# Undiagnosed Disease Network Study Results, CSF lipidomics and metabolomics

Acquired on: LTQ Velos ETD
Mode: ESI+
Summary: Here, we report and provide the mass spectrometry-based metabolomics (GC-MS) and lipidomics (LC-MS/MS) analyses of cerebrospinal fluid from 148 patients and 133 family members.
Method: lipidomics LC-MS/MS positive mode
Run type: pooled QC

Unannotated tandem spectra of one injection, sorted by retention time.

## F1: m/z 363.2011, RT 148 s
strong (>30%): 193.039
medium (5-30%): 207.018 208.093 215.215 265.158 266.146 303.151 331.208 354.376
weak (<5%): 221.118 261.111 275.200 281.117 282.178 283.148 345.174 346.279

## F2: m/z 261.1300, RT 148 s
strong (>30%): 183.050 228.982
weak (<5%): 114.049 243.215

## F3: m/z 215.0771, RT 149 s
strong (>30%): 119.063
medium (5-30%): 70.903 83.071 97.105 101.063 165.116 197.234
weak (<5%): 185.078

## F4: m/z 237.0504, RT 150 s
strong (>30%): 118.948 205.057
medium (5-30%): 104.012 208.042 209.157 219.235
weak (<5%): 105.084 125.052 137.134 162.154 167.183 173.030 177.131 179.224 201.160

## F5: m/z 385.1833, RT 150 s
strong (>30%): 215.077
medium (5-30%): 306.101
weak (<5%): 305.098

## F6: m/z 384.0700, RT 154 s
strong (>30%): 283.110 305.072
medium (5-30%): 123.955 351.989
weak (<5%): 351.024 367.342

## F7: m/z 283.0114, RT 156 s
strong (>30%): 89.065 133.055 177.123
medium (5-30%): 195.149 207.133 221.195 239.182 265.275
weak (<5%): 208.261

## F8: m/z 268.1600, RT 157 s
strong (>30%): 186.971 193.117
medium (5-30%): 251.252
weak (<5%): 105.055

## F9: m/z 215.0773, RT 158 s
strong (>30%): 119.062 154.061
medium (5-30%): 83.049 101.021 150.028 165.034 171.173 172.005 197.130
weak (<5%): 72.066 133.002

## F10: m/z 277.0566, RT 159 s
strong (>30%): 277.053
medium (5-30%): 88.049 143.121 199.079 245.065 259.170
weak (<5%): 125.018 129.096 150.129 177.090 190.029 195.229 205.202 213.135 217.181 221.120 231.218 233.007 234.145 235.221 249.233

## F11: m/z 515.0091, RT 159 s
strong (>30%): 104.992 186.996 268.999

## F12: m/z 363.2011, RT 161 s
strong (>30%): 208.066 215.078 265.106 266.109
medium (5-30%): 199.103 207.063 267.110 283.136 323.962 332.130
weak (<5%): 113.059 135.092 180.059 198.945 248.106 251.085 282.133

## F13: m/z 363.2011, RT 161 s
strong (>30%): 193.146 215.152 266.142
medium (5-30%): 207.093 208.067 265.073 267.026 281.104 282.183 283.125 345.305 346.199
weak (<5%): 216.152

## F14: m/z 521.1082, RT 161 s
strong (>30%): 186.996 269.000
medium (5-30%): 104.992 133.086 193.094 215.078 221.929 299.037 351.248 394.922 472.702 485.743 489.244
weak (<5%): 257.314 314.290 434.844

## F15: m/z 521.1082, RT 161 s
strong (>30%): 350.985 461.060
medium (5-30%): 439.071 503.293 504.380
weak (<5%): 268.990

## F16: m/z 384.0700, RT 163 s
strong (>30%): 283.154 305.085
medium (5-30%): 123.927 352.068

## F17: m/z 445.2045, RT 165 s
strong (>30%): 275.122 363.083
medium (5-30%): 191.053 193.232 197.197 215.113 253.052 281.178 297.061 313.221 314.131 324.052 362.335 364.036 371.298 385.173 387.116 409.448 427.150 428.268 429.143 436.757

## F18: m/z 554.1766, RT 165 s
strong (>30%): 305.098 384.071
medium (5-30%): 152.965 299.038 300.041

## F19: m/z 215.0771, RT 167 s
strong (>30%): 153.920 197.148
medium (5-30%): 57.039 70.903 87.019 97.019 142.067 165.066 168.019 169.154 171.126 172.195 193.104
weak (<5%): 101.063 187.148

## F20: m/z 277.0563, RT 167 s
strong (>30%): 88.073 199.142 244.980 259.152
medium (5-30%): 95.005 121.113 125.023 128.961 138.144 142.923 150.006 167.039 189.099 203.001 219.252 221.202 240.265 242.164 249.146 258.048 260.225
weak (<5%): 147.186

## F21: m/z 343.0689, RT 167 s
strong (>30%): 343.067
medium (5-30%): 211.073 234.049 311.043 325.054
weak (<5%): 123.042 181.084 203.046 211.094 233.054 235.051 237.050 255.121 268.152 277.056 297.060 299.075 301.022 322.074 323.079 324.070 326.057

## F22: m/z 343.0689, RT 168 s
strong (>30%): 311.044
medium (5-30%): 173.059 181.144 198.138 211.060 255.051 261.004 277.070 283.035 325.237 326.273
weak (<5%): 123.051 213.177 268.204 269.048 279.271

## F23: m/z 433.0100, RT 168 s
strong (>30%): 104.992 186.996
medium (5-30%): 193.095 268.999 291.063
weak (<5%): 344.074 351.250

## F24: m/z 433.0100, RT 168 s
strong (>30%): 268.955
medium (5-30%): 351.015 373.042
weak (<5%): 401.049 415.279 416.265

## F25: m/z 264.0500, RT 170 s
strong (>30%): 184.058
medium (5-30%): 95.049 124.017 149.067 167.063 204.016 205.949 246.015

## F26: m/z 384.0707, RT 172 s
strong (>30%): 283.061 305.096
medium (5-30%): 123.915 351.998

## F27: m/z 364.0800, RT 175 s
strong (>30%): 207.063 208.067 265.105 266.109
medium (5-30%): 113.060 209.068 267.111 283.136
weak (<5%): 114.063 127.039 185.081 186.085 282.132

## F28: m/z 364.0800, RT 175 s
strong (>30%): 207.093 208.047 265.122 266.090
medium (5-30%): 209.034 267.098 282.048 283.111
weak (<5%): 284.057 334.111

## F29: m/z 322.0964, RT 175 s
strong (>30%): 185.060
medium (5-30%): 99.095 127.005 137.989 157.092 167.079 263.974 304.100

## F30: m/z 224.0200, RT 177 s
strong (>30%): 126.042 144.062 206.061
medium (5-30%): 60.020 85.066 177.992 205.111 207.116
weak (<5%): 57.054 84.073 175.998

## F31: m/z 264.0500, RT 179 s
strong (>30%): 184.101
medium (5-30%): 95.040 124.022 148.996 167.046 204.017 205.965 245.951

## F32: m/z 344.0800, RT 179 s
strong (>30%): 309.060 326.089 327.073
medium (5-30%): 235.052 236.046 283.044 297.060 299.054 299.078 325.074
weak (<5%): 205.035 250.044 258.049 284.064 285.060 298.065 301.073 315.071 324.071

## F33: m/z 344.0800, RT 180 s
strong (>30%): 326.143 327.090
medium (5-30%): 324.096
weak (<5%): 236.043 325.150 327.787

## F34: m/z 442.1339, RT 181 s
strong (>30%): 102.098 382.129 384.066 424.242 425.187
medium (5-30%): 140.143 184.228 258.207 302.285 324.221 326.109 341.367 342.284 357.178 380.403 381.317 383.137 395.273 396.253 410.359 423.286

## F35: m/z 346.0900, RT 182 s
strong (>30%): 328.083 329.068 346.092
medium (5-30%): 310.063 311.057 327.061 327.093
weak (<5%): 109.045 237.049 260.045 285.041 286.062 299.056 300.058 301.072 317.067 325.076

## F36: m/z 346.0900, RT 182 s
strong (>30%): 328.089 329.072
medium (5-30%): 325.108 327.111
weak (<5%): 311.155

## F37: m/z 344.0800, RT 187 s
strong (>30%): 344.077
medium (5-30%): 236.045 325.074 326.064 326.097 327.048
weak (<5%): 109.040 127.050 204.041 205.034 234.048 235.052 285.060 297.059 298.063 299.056 301.072 309.060 315.070 323.078 324.072 327.079

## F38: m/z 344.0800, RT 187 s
strong (>30%): 324.103 326.119 327.110
medium (5-30%): 236.106 299.099 323.137 325.173 328.095

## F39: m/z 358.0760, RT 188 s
strong (>30%): 323.075 341.024
medium (5-30%): 282.039 283.053 313.041 322.085 330.060 338.375 339.351 340.082 342.037
weak (<5%): 234.088 265.289 273.172 298.128 299.174

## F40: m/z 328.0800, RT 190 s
strong (>30%): 328.083
weak (<5%): 246.030 290.110 291.117 292.121 299.056 311.040

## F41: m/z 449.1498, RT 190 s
strong (>30%): 337.025 393.087
medium (5-30%): 260.993 449.146

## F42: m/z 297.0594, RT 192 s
strong (>30%): 279.189
medium (5-30%): 157.123 191.163 209.095 233.235 237.163 251.224 255.127 261.228 265.011 269.117 280.156
weak (<5%): 139.091 169.136 181.130 215.168 222.260 238.939 241.205 253.162

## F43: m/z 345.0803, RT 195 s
strong (>30%): 345.082
medium (5-30%): 236.046 326.068 327.050
weak (<5%): 109.045 127.051 205.035 237.049 299.057 300.061 301.072 316.082 317.066 327.079 328.055

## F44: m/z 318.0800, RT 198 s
strong (>30%): 299.236 300.214 301.168
medium (5-30%): 99.114 109.111 113.117 127.151 157.094 169.147 243.166 247.199 257.144 258.174 259.198 260.144 261.241 271.295 273.248 275.249 282.330 283.177
weak (<5%): 155.196

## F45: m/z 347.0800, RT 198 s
strong (>30%): 347.077
weak (<5%): 109.045 287.056 318.070 328.075 329.066

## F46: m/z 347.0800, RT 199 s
strong (>30%): 329.158
medium (5-30%): 174.178 206.197 227.126 271.082 273.144 283.222 287.215 301.153 303.203 305.215 311.202 315.157 319.304 328.116 330.161
weak (<5%): 259.144 269.021 289.018 304.344 317.150

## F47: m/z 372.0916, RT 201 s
strong (>30%): 372.087
medium (5-30%): 326.089 340.110 354.123 355.121
weak (<5%): 226.050 233.046 253.125 259.180 271.102 295.363 303.021 309.075 313.192 325.159 327.292 336.264 337.182 353.224 356.112

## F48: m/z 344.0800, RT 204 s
strong (>30%): 326.068 344.078
medium (5-30%): 325.074
weak (<5%): 205.035

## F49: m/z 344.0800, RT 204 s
strong (>30%): 325.073 326.071
medium (5-30%): 260.163 327.144

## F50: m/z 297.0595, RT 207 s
strong (>30%): 297.059
weak (<5%): 262.090

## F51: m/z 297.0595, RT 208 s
strong (>30%): 279.269
medium (5-30%): 209.157 237.228 239.153 251.276 261.204 265.188 269.171 280.299
weak (<5%): 133.065 135.131 183.151 241.169 254.009 255.109 262.187

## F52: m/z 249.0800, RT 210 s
strong (>30%): 217.223 231.162
medium (5-30%): 135.151 137.107 151.058 161.167 173.220 175.134 185.216 189.119 191.162 192.134 203.232 207.144 213.166 221.130 230.101
weak (<5%): 108.064 125.139 139.039 163.137 177.165

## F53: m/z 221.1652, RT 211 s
strong (>30%): 221.165
medium (5-30%): 136.076

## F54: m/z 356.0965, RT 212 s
strong (>30%): 227.109 339.222
medium (5-30%): 324.094 337.294 338.388
weak (<5%): 267.056

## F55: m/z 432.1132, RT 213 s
strong (>30%): 400.073
medium (5-30%): 355.204 356.109 415.249
weak (<5%): 400.682

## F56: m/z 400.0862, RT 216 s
strong (>30%): 324.057
medium (5-30%): 299.192 383.267

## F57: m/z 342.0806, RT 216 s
strong (>30%): 324.117 325.091
medium (5-30%): 137.079 208.995 253.105 256.817 281.323 282.349 283.161 284.102 296.226 297.150 300.106 301.064 307.193 313.949
weak (<5%): 182.986 234.125 254.185 267.248 287.189 298.095

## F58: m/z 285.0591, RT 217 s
strong (>30%): 243.195 267.207
medium (5-30%): 115.068 123.134 127.090 137.105 147.127 153.102 187.136 197.091 199.143 207.109 211.137 213.138 223.053 225.121 227.063 229.147 239.185 241.134 249.162 257.251

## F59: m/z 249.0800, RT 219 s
strong (>30%): 109.129 217.222 231.256
medium (5-30%): 132.175 147.143 159.120 186.056 187.174 191.159 192.093 203.203 205.210 213.020 216.227 221.208 233.177

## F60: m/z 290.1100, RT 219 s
strong (>30%): 290.108
weak (<5%): 288.176
